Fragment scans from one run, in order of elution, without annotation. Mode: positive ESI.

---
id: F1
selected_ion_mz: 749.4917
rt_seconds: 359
Mz: [314.7766, 331.2632, 349.2709, 372.7319, 374.7277, 376.7316, 382.8896, 383.2187, 384.2184, 389.2654]
i: [121, 345, 552, 205, 139, 116, 128, 999, 330, 176]

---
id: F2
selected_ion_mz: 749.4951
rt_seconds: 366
Mz: [317.2039, 331.2630, 332.2714, 349.2709, 383.2188, 384.2189, 385.2338, 389.2669, 390.2671, 430.7034]
i: [221, 356, 134, 359, 999, 238, 158, 986, 144, 107]

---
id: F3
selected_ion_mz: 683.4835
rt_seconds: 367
Mz: [185.0867, 274.9607, 312.7552, 335.9793, 389.2650, 389.3569, 390.2683, 391.2623, 419.0140, 557.3849]
i: [57, 55, 56, 57, 999, 85, 422, 100, 56, 55]

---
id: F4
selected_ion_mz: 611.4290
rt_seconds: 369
Mz: [87.0463, 164.9123, 204.0269, 284.1836, 299.1964, 317.2084, 318.2132, 319.0580, 341.1859, 341.2152]
i: [104, 91, 94, 108, 211, 999, 261, 114, 153, 140]

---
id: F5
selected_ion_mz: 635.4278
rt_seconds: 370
Mz: [171.1141, 299.1990, 313.1757, 317.2089, 317.2648, 323.1974, 338.1073, 339.1925, 341.2080, 342.2136]
i: [180, 105, 101, 165, 102, 153, 161, 305, 999, 357]

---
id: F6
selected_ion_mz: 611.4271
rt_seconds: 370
Mz: [191.1116, 193.0788, 291.1932, 295.2130, 299.1951, 300.2037, 317.2073, 318.2088, 319.2186, 415.2908]
i: [83, 90, 86, 84, 168, 91, 999, 608, 126, 90]

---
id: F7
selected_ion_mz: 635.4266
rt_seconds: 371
Mz: [299.1936, 317.2091, 318.2130, 323.2015, 337.1165, 339.1897, 341.2089, 342.2123, 343.2092, 343.2306]
i: [97, 480, 123, 241, 198, 122, 999, 422, 140, 111]

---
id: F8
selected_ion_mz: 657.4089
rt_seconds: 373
Mz: [156.0616, 337.1037, 339.1906, 341.2072, 342.2133, 360.2314, 361.2383, 363.1890, 363.2494, 487.2488]
i: [148, 584, 442, 999, 277, 186, 223, 759, 350, 146]

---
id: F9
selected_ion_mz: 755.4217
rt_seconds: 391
Mz: [201.1159, 291.8824, 337.1121, 389.2076, 390.2083, 406.1745, 409.2279, 411.2531, 412.2620, 413.2664]
i: [129, 123, 131, 999, 273, 133, 131, 265, 133, 152]

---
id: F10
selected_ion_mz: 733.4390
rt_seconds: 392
Mz: [367.2246, 368.2366, 387.1883, 387.2503, 388.1940, 388.2547, 389.2081, 390.2078, 391.2123, 392.2122]
i: [132, 74, 153, 896, 67, 216, 999, 387, 80, 61]

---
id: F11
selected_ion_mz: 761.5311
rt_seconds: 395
Mz: [349.2110, 367.2260, 368.2248, 417.2982, 418.2547, 418.3004, 419.3016, 439.2795, 504.3438, 725.3994]
i: [76, 285, 134, 999, 42, 274, 84, 52, 66, 40]

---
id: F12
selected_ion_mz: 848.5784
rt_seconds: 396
Mz: [104.1051, 299.1506, 343.2215, 389.2033, 445.2686, 446.2704, 504.3419, 505.3474, 506.3469, 807.9941]
i: [290, 71, 70, 98, 360, 117, 999, 342, 76, 85]

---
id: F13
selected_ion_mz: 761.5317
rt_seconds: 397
Mz: [349.2059, 367.2258, 368.2314, 381.1939, 417.2976, 418.3000, 419.2767, 437.2463, 546.6433, 728.4059]
i: [110, 97, 136, 104, 999, 528, 140, 103, 103, 91]

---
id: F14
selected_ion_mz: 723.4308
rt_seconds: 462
Mz: [182.0058, 280.2498, 294.9569, 345.9599, 349.9590, 350.9204, 352.9164, 373.2104, 374.2169, 723.4320]
i: [104, 85, 119, 132, 98, 119, 166, 999, 165, 86]

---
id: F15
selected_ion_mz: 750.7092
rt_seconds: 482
Mz: [369.7699, 372.7409, 376.7305, 427.7385, 429.7322, 430.6996, 432.6931, 434.6906, 480.7489, 485.6915]
i: [243, 233, 233, 452, 473, 999, 450, 385, 212, 209]

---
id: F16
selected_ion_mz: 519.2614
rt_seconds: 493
Mz: [82.9434, 114.0674, 121.0980, 169.9979, 307.1072, 373.1656, 421.3572, 459.2941, 505.2755, 519.2605]
i: [101, 67, 93, 89, 74, 74, 73, 96, 66, 999]

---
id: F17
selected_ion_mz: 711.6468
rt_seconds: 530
Mz: [123.0395, 275.2577, 367.3174, 367.3647, 368.3215, 369.3234, 383.3098, 396.8978, 548.6067, 665.3369]
i: [49, 44, 999, 110, 269, 109, 43, 45, 48, 49]

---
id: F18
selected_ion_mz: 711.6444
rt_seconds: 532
Mz: [99.0537, 178.0134, 230.1315, 247.1752, 247.9666, 288.0023, 316.7712, 367.3179, 368.3203, 490.8622]
i: [105, 123, 133, 152, 112, 118, 105, 999, 314, 138]

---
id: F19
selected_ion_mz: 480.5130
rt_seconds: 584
Mz: [88.0761, 185.0355, 214.2549, 228.2329, 256.2637, 279.1100, 284.3013, 335.2222, 337.1054, 480.5153]
i: [80, 86, 75, 122, 162, 78, 162, 87, 159, 999]

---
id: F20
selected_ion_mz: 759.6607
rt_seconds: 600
Mz: [374.7384, 428.6945, 430.6944, 432.6960, 434.6954, 436.6876, 488.6555, 490.6502, 546.6154, 548.6116]
i: [339, 225, 279, 260, 292, 213, 606, 999, 218, 374]

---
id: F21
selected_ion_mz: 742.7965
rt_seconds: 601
Mz: [256.8208, 364.8265, 365.7849, 367.7849, 369.7816, 370.7364, 372.7385, 374.7332, 424.7798, 475.7838]
i: [290, 394, 316, 999, 330, 330, 559, 460, 672, 307]

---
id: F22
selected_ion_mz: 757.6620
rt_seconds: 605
Mz: [256.8208, 372.7386, 374.7319, 428.6984, 432.6900, 434.6931, 486.6582, 488.6521, 544.6172, 546.6105]
i: [251, 332, 511, 283, 642, 950, 228, 999, 256, 431]

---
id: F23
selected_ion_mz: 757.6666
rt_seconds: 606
Mz: [256.8249, 372.7434, 374.7356, 432.6939, 434.6902, 436.6927, 486.6511, 488.6568, 490.6553, 492.6510]
i: [347, 381, 365, 343, 273, 374, 287, 677, 999, 663]

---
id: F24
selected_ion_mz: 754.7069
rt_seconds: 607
Mz: [254.8261, 374.7351, 428.7058, 430.6975, 432.6929, 434.6897, 486.6539, 487.6971, 488.6556, 490.6514]
i: [245, 286, 224, 999, 802, 506, 393, 234, 681, 461]

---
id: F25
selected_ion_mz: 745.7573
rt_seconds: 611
Mz: [314.7792, 316.7795, 367.7819, 370.7389, 372.7395, 374.7376, 376.7346, 422.7774, 423.7469, 425.7447]
i: [477, 296, 307, 298, 999, 836, 464, 363, 344, 292]

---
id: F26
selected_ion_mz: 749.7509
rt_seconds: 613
Mz: [254.8242, 372.7346, 374.7348, 376.7292, 427.7341, 428.7019, 430.6985, 432.6956, 480.7394, 488.6519]
i: [186, 533, 297, 205, 308, 313, 999, 460, 223, 247]

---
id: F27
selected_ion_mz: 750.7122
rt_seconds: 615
Mz: [370.7407, 372.7375, 374.7369, 376.7307, 427.7368, 428.6945, 429.7371, 430.6985, 432.6924, 486.6631]
i: [205, 517, 356, 221, 375, 340, 239, 999, 435, 268]

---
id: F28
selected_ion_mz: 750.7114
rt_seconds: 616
Mz: [258.8138, 372.7396, 374.7322, 425.7401, 427.7365, 428.6974, 429.7391, 430.6992, 432.6905, 486.6551]
i: [278, 729, 779, 360, 391, 431, 338, 729, 999, 504]

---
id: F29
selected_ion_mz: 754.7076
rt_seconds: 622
Mz: [254.8240, 256.8223, 370.7368, 428.7022, 430.6973, 432.6966, 434.6912, 486.6596, 488.6582, 490.6538]
i: [354, 410, 348, 769, 995, 993, 844, 733, 999, 976]

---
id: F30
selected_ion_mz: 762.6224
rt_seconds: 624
Mz: [254.8231, 256.8207, 430.6945, 434.6920, 436.6833, 488.6645, 546.6132, 548.6092, 550.6099, 604.5684]
i: [389, 420, 423, 237, 255, 619, 536, 999, 577, 321]

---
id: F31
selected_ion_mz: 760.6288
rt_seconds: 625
Mz: [256.8177, 370.7351, 372.7399, 374.7381, 430.6960, 432.6954, 434.6908, 490.6520, 546.6172, 548.6089]
i: [500, 338, 425, 408, 652, 297, 377, 999, 578, 585]

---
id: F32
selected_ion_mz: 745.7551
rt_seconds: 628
Mz: [314.7776, 367.7823, 369.7827, 370.7408, 372.7377, 374.7329, 422.7799, 425.7435, 428.6966, 430.6998]
i: [401, 464, 472, 602, 999, 482, 365, 519, 363, 391]

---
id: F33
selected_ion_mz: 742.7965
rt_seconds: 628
Mz: [256.8225, 314.7834, 316.7736, 364.8231, 367.7829, 369.7792, 370.7397, 372.7389, 420.7853, 425.7357]
i: [345, 386, 348, 340, 999, 733, 902, 823, 623, 759]

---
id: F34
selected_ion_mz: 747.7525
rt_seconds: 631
Mz: [254.8190, 369.7775, 370.7392, 372.7364, 374.7327, 425.7408, 427.7348, 428.7019, 430.6936, 432.6974]
i: [341, 528, 440, 987, 999, 504, 757, 479, 965, 343]

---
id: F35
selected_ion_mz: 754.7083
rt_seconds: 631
Mz: [254.8234, 256.8185, 374.7314, 376.7324, 430.6977, 432.6942, 434.6863, 486.6595, 488.6552, 544.6152]
i: [278, 235, 292, 255, 667, 961, 624, 470, 999, 326]

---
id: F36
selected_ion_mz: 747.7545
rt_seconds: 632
Mz: [369.7802, 370.7391, 372.7369, 374.7336, 376.7292, 427.7361, 428.6952, 430.6969, 478.7385, 483.7074]
i: [460, 630, 531, 999, 567, 709, 676, 933, 407, 425]

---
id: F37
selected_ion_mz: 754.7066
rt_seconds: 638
Mz: [372.7378, 428.7003, 430.6956, 432.6947, 434.6929, 483.7058, 486.6589, 488.6564, 492.6536, 546.6117]
i: [214, 207, 643, 999, 357, 189, 373, 687, 240, 171]

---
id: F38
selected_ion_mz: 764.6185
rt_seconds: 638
Mz: [314.7750, 546.6128, 547.6441, 548.6096, 550.6118, 587.5390, 602.5804, 604.5689, 606.5673, 608.5699]
i: [255, 485, 328, 999, 721, 257, 462, 699, 605, 266]

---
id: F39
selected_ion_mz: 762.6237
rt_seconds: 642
Mz: [254.8233, 256.8228, 430.6987, 432.6984, 488.6517, 490.6507, 494.6538, 546.6132, 548.6127, 550.6083]
i: [599, 393, 577, 407, 527, 457, 398, 658, 999, 567]

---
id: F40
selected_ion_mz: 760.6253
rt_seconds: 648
Mz: [254.8246, 430.6982, 432.6889, 434.6904, 488.6570, 490.6508, 544.6213, 546.6113, 548.6103, 550.6085]
i: [318, 438, 433, 304, 372, 631, 269, 450, 999, 549]

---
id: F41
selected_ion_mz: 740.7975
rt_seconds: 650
Mz: [314.7823, 365.7847, 366.8204, 367.7868, 369.7784, 370.7449, 372.7359, 420.7905, 425.7457, 473.7864]
i: [288, 406, 330, 999, 442, 467, 250, 513, 299, 284]

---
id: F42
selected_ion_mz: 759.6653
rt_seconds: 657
Mz: [256.8206, 372.7411, 430.6963, 432.6927, 434.6936, 488.6559, 490.6534, 544.6155, 546.6160, 548.6103]
i: [438, 339, 936, 579, 375, 765, 999, 384, 804, 543]

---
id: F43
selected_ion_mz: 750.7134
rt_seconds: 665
Mz: [372.7404, 374.7356, 427.7377, 428.7012, 430.6985, 432.6945, 434.6884, 483.6996, 485.6971, 488.6585]
i: [407, 415, 207, 284, 999, 604, 341, 229, 312, 349]

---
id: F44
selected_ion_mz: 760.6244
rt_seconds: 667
Mz: [101.0692, 256.8218, 374.7368, 430.7000, 432.6942, 488.6563, 490.6509, 546.6165, 548.6154, 550.6035]
i: [814, 539, 543, 421, 387, 644, 999, 681, 763, 412]

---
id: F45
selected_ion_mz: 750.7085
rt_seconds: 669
Mz: [372.7373, 374.7351, 376.7283, 427.7297, 428.7003, 429.7348, 430.6940, 432.6913, 486.6524, 488.6571]
i: [490, 303, 327, 322, 540, 332, 585, 999, 305, 269]

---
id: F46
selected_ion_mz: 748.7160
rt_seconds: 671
Mz: [369.7779, 370.7411, 372.7377, 374.7362, 376.7370, 425.7441, 427.7372, 428.6977, 430.6983, 432.6923]
i: [328, 435, 999, 912, 343, 542, 389, 343, 780, 422]

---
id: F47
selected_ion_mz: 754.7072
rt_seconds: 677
Mz: [254.8219, 372.7359, 374.7345, 430.6963, 432.6923, 434.6912, 486.6575, 488.6572, 490.6522, 492.6557]
i: [413, 461, 363, 766, 999, 429, 366, 800, 987, 453]

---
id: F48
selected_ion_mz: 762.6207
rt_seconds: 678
Mz: [254.8235, 430.6986, 432.6925, 434.6869, 488.6558, 490.6528, 492.6513, 546.6158, 548.6107, 550.6066]
i: [431, 533, 847, 604, 413, 660, 999, 434, 902, 764]

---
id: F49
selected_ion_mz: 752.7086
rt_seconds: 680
Mz: [256.8170, 372.7351, 374.7347, 428.6944, 430.6915, 432.6918, 434.6926, 486.6570, 488.6544, 490.6533]
i: [366, 326, 405, 315, 999, 973, 871, 694, 645, 321]

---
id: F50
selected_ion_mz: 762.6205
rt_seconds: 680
Mz: [256.8178, 258.8156, 314.7756, 430.6962, 432.6888, 434.6852, 488.6556, 546.6140, 548.6063, 550.6060]
i: [442, 419, 605, 419, 437, 639, 535, 473, 999, 870]

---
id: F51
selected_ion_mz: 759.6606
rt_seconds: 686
Mz: [254.8224, 430.6928, 432.6911, 434.6952, 436.6823, 488.6502, 490.6506, 544.6100, 546.6078, 548.6109]
i: [392, 349, 502, 323, 245, 594, 999, 271, 752, 522]

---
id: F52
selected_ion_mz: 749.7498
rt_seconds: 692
Mz: [370.7419, 374.7338, 425.7395, 427.7385, 428.7011, 429.7364, 430.6966, 432.6942, 486.6610, 488.6536]
i: [446, 479, 378, 380, 437, 273, 999, 837, 360, 308]

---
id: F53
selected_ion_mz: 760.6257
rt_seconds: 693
Mz: [254.8252, 374.7425, 430.6984, 434.6946, 488.6557, 490.6538, 544.6171, 546.6155, 548.6106, 550.6164]
i: [442, 323, 741, 370, 433, 961, 321, 819, 999, 386]

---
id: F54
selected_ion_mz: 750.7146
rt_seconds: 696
Mz: [254.8232, 314.7811, 372.7325, 374.7360, 427.7386, 428.7044, 430.6969, 432.6953, 434.6893, 488.6520]
i: [332, 302, 392, 730, 365, 555, 999, 655, 795, 444]

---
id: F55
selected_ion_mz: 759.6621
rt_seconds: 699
Mz: [256.8224, 430.6974, 432.6960, 434.6926, 486.6576, 488.6513, 490.6524, 492.6514, 546.6156, 548.6106]
i: [255, 630, 259, 255, 473, 307, 999, 763, 562, 767]

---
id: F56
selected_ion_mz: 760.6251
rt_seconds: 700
Mz: [256.8212, 372.7408, 430.6973, 488.6562, 490.6555, 492.6521, 544.6147, 546.6150, 548.6138, 550.6061]
i: [703, 515, 582, 701, 999, 634, 541, 839, 923, 554]

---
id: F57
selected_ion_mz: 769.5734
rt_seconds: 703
Mz: [198.8631, 254.8221, 256.8176, 372.7402, 430.7003, 432.6930, 490.6518, 546.6161, 550.6089, 606.5742]
i: [507, 671, 812, 553, 492, 999, 642, 418, 406, 501]

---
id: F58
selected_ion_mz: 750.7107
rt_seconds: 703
Mz: [372.7358, 374.7351, 376.7314, 428.6985, 429.7368, 430.6962, 432.6945, 483.6998, 486.6566, 488.6576]
i: [331, 382, 357, 999, 416, 726, 728, 472, 357, 429]

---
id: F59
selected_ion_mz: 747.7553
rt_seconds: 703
Mz: [316.7734, 367.7836, 372.7379, 374.7350, 425.7436, 427.7412, 428.7014, 429.7333, 430.6945, 432.6945]
i: [502, 320, 999, 538, 418, 370, 627, 396, 706, 432]

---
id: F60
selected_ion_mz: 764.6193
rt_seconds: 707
Mz: [254.8229, 372.7387, 430.6985, 432.6921, 488.6575, 490.6537, 546.6185, 548.6088, 550.6109, 552.6078]
i: [735, 438, 785, 621, 785, 513, 634, 679, 999, 539]

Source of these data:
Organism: Porites
Acquired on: maXis
Study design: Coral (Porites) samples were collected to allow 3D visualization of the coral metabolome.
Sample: material: coral tissue
Study: 3D Coral Metabolomics
